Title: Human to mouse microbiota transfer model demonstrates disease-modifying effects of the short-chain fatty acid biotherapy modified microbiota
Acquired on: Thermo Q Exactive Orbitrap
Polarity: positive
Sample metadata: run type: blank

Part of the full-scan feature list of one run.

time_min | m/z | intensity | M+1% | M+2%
9.92 | 224.092 | 9.9e4 | - | -
9.92 | 121.065 | 9.0e4 | - | -
9.94 | 320.172 | 1.1e5 | - | -
9.94 | 236.189 | 9.6e4 | - | -
9.94 | 317.173 | 8.9e4 | - | -
9.95 | 290.885 | 1.2e5 | - | -
9.95 | 202.119 | 1.1e5 | - | -
9.95 | 357.284 | 1.0e5 | - | -
9.95 | 200.093 | 9.0e4 | - | -
9.97 | 462.851 | 1.5e5 | - | -
9.97 | 789.821 | 9.0e4 | - | -
9.97 | 679.572 | 9.0e4 | - | -
9.99 | 105.954 | 1.2e5 | - | -
9.99 | 176.093 | 1.1e5 | - | -
10.00 | 185.129 | 9.4e4 | - | -
10.02 | 185.043 | 3.6e5 | - | -
10.02 | 297.145 | 1.7e5 | - | -
10.02 | 128.963 | 1.6e5 | - | -
10.02 | 189.074 | 1.3e5 | - | -
10.02 | 173.129 | 1.1e5 | - | -
10.02 | 243.171 | 9.4e4 | - | -
10.03 | 212.062 | 3.5e5 | - | -
10.03 | 340.192 | 2.5e5 | - | -
10.03 | 128.937 | 1.8e5 | - | -
10.03 | 128.971 | 1.4e5 | - | -
10.03 | 174.113 | 1.1e5 | - | -
10.03 | 118.050 | 9.6e4 | - | -
10.05 | 212.129 | 2.9e5 | - | -
10.05 | 205.102 | 2.0e5 | - | -
10.05 | 203.107 | 1.1e5 | - | -
10.05 | 264.146 | 1.0e5 | - | -
10.05 | 187.108 | 8.6e4 | - | -
10.06 | 493.282 | 1.9e5 | - | -
10.06 | 265.239 | 1.5e5 | - | -
10.06 | 227.139 | 1.5e5 | - | -
10.06 | 453.410 | 1.4e5 | - | -
10.06 | 1114.759 | 1.2e5 | - | -
10.06 | 174.161 | 9.2e4 | - | -
10.06 | 237.180 | 8.9e4 | - | -
10.08 | 221.120 | 4.1e5 | - | -
10.08 | 213.124 | 1.9e5 | - | -
10.08 | 769.811 | 1.4e5 | - | -
10.08 | 150.077 | 1.1e5 | - | -
10.08 | 157.061 | 1.0e5 | - | -
10.09 | 220.134 | 2.2e5 | - | -
10.09 | 128.963 | 1.3e5 | - | -
10.09 | 434.190 | 1.2e5 | - | -
10.09 | 156.114 | 1.0e5 | - | -
10.09 | 147.085 | 9.9e4 | - | -
10.09 | 257.100 | 8.8e4 | - | -
10.11 | 340.226 | 2.4e5 | - | -
10.11 | 106.086 | 1.0e5 | - | -
10.11 | 227.152 | 1.0e5 | - | -
10.11 | 157.098 | 9.3e4 | - | -
10.13 | 895.785 | 1.2e5 | - | -
10.13 | 125.108 | 1.1e5 | - | -
10.13 | 250.190 | 9.8e4 | - | -
10.13 | 196.097 | 8.6e4 | - | -
10.14 | 177.090 | 1.8e5 | - | -
10.14 | 128.937 | 1.4e5 | - | -
10.14 | 853.793 | 1.3e5 | - | -
10.14 | 89.107 | 1.2e5 | - | -
10.14 | 172.170 | 9.6e4 | - | -
10.16 | 148.040 | 1.3e5 | - | -
10.17 | 146.051 | 2.8e5 | - | -
10.17 | 212.057 | 1.8e5 | - | -
10.17 | 212.177 | 1.4e5 | - | -
10.17 | 340.181 | 1.4e5 | - | -
10.17 | 118.066 | 1.2e5 | - | -
10.17 | 990.757 | 1.1e5 | - | -
10.19 | 413.861 | 1.4e5 | - | -
10.19 | 1220.725 | 1.1e5 | - | -
10.19 | 168.033 | 1.0e5 | - | -
10.19 | 285.242 | 9.3e4 | - | -
10.19 | 228.087 | 8.7e4 | - | -
10.20 | 246.098 | 9.7e4 | - | -
10.20 | 227.199 | 9.7e4 | - | -
10.20 | 229.155 | 9.2e4 | - | -
10.24 | 130.050 | 4.6e5 | - | -
10.24 | 277.731 | 1.1e5 | - | -
10.24 | 275.175 | 1.1e5 | - | -
10.24 | 226.181 | 9.0e4 | - | -
10.24 | 136.950 | 8.7e4 | - | -
10.25 | 210.197 | 1.8e5 | - | -
10.25 | 340.192 | 1.7e5 | - | -
10.25 | 128.943 | 1.6e5 | - | -
10.25 | 137.046 | 1.2e5 | - | -
10.25 | 831.811 | 1.1e5 | - | -
10.25 | 304.249 | 1.1e5 | - | -
10.25 | 266.124 | 9.1e4 | - | -
10.25 | 200.176 | 9.0e4 | - | -
10.27 | 213.179 | 1.4e5 | - | -
10.27 | 105.954 | 1.1e5 | - | -
10.27 | 864.787 | 1.1e5 | - | -
10.28 | 237.197 | 2.7e5 | - | -
10.28 | 204.088 | 1.8e5 | - | -
10.28 | 163.133 | 1.1e5 | - | -
10.28 | 226.937 | 1.0e5 | - | -
10.28 | 131.082 | 9.9e4 | - | -
10.30 | 116.144 | 1.9e5 | - | -
10.30 | 811.804 | 1.3e5 | - | -
10.30 | 612.837 | 1.1e5 | - | -
10.30 | 187.127 | 1.1e5 | - | -
10.31 | 182.082 | 9.4e4 | - | -
10.33 | 253.155 | 1.2e5 | - | -
10.35 | 128.944 | 1.9e5 | - | -
10.35 | 453.278 | 1.4e5 | - | -
10.36 | 747.831 | 1.8e5 | - | -
10.36 | 128.962 | 1.5e5 | - | -
10.36 | 343.155 | 1.4e5 | - | -
10.36 | 360.182 | 1.1e5 | - | -
10.36 | 138.055 | 9.8e4 | - | -
10.36 | 340.205 | 9.4e4 | - | -
10.36 | 168.077 | 9.4e4 | - | -
10.38 | 643.838 | 1.8e5 | - | -
10.38 | 178.100 | 1.3e5 | - | -
10.38 | 144.080 | 1.2e5 | - | -
10.38 | 173.081 | 1.1e5 | - | -
10.38 | 122.097 | 8.7e4 | - | -
10.39 | 210.088 | 1.6e5 | - | -
10.39 | 147.984 | 1.0e5 | - | -
10.39 | 86.060 | 9.5e4 | - | -
10.39 | 195.066 | 9.4e4 | - | -
10.39 | 171.102 | 9.0e4 | - | -
10.39 | 354.181 | 8.6e4 | - | -
10.41 | 179.107 | 1.2e5 | - | -
10.41 | 246.134 | 1.1e5 | - | -
10.41 | 633.849 | 1.1e5 | - | -
10.41 | 454.381 | 8.9e4 | - | -
10.41 | 174.124 | 8.8e4 | - | -
10.42 | 214.101 | 4.3e5 | - | -
10.42 | 139.130 | 1.8e5 | - | -
10.42 | 453.410 | 1.4e5 | - | -
10.42 | 135.061 | 1.2e5 | - | -
10.42 | 139.104 | 1.0e5 | - | -
10.42 | 167.082 | 9.3e4 | - | -
10.42 | 257.100 | 8.9e4 | - | -
10.44 | 434.190 | 1.2e5 | - | -
10.45 | 144.102 | 1.2e5 | - | -
10.45 | 342.266 | 1.2e5 | - | -
10.45 | 156.114 | 1.1e5 | - | -
10.45 | 401.247 | 8.7e4 | - | -
10.47 | 151.626 | 1.3e5 | - | -
10.47 | 212.014 | 1.1e5 | - | -
10.47 | 165.055 | 1.1e5 | - | -
10.47 | 679.452 | 1.1e5 | - | -
10.47 | 172.170 | 1.0e5 | - | -
10.47 | 90.055 | 1.0e5 | - | -
10.47 | 206.139 | 9.0e4 | - | -
10.47 | 202.119 | 8.7e4 | - | -
10.49 | 413.861 | 1.1e5 | - | -
10.49 | 262.144 | 9.6e4 | - | -
10.50 | 139.108 | 2.8e5 | - | -
10.50 | 139.076 | 1.2e5 | - | -
10.52 | 926.787 | 1.7e5 | - | -
10.52 | 183.084 | 1.5e5 | - | -
10.52 | 105.954 | 1.0e5 | - | -
10.52 | 329.040 | 9.6e4 | - | -
10.52 | 659.913 | 9.1e4 | - | -
10.53 | 138.122 | 3.6e5 | - | -
10.53 | 395.012 | 1.7e5 | - | -
10.53 | 141.051 | 1.3e5 | - | -
10.53 | 602.996 | 1.1e5 | - | -
10.53 | 206.103 | 1.1e5 | - | -
10.53 | 180.146 | 1.1e5 | - | -
10.55 | 212.134 | 3.4e5 | - | -
10.55 | 212.063 | 2.7e5 | - | -
10.55 | 128.938 | 2.0e5 | - | -
10.55 | 452.358 | 1.4e5 | - | -
10.55 | 285.242 | 1.4e5 | - | -
10.55 | 204.124 | 1.2e5 | - | -
10.55 | 157.098 | 1.1e5 | - | -
10.55 | 199.109 | 1.1e5 | - | -
10.55 | 179.107 | 1.1e5 | - | -
10.55 | 168.070 | 9.4e4 | - | -
10.56 | 139.110 | 2.5e5 | - | -
10.56 | 141.123 | 2.4e5 | - | -
10.56 | 289.048 | 1.9e5 | - | -
10.56 | 238.144 | 1.4e5 | - | -
10.56 | 139.105 | 1.3e5 | - | -
10.56 | 175.079 | 9.6e4 | - | -
10.56 | 174.113 | 9.2e4 | - | -
10.56 | 227.152 | 9.1e4 | - | -
10.56 | 159.113 | 8.7e4 | - | -
10.58 | 210.150 | 1.0e5 | - | -
10.58 | 334.866 | 1.0e5 | - | -
10.58 | 131.129 | 9.3e4 | - | -
10.59 | 413.791 | 1.4e5 | - | -
10.59 | 348.774 | 1.3e5 | - | -
10.59 | 493.400 | 1.0e5 | - | -
10.59 | 113.090 | 9.6e4 | - | -
10.59 | 546.796 | 9.3e4 | - | -
10.59 | 173.081 | 9.1e4 | - | -
10.61 | 471.351 | 2.4e5 | - | -
10.61 | 208.134 | 2.4e5 | - | -
10.61 | 132.066 | 1.7e5 | - | -
10.61 | 340.328 | 1.7e5 | - | -
10.61 | 184.145 | 1.4e5 | - | -
10.61 | 187.108 | 1.3e5 | - | -
10.61 | 238.191 | 1.2e5 | - | -
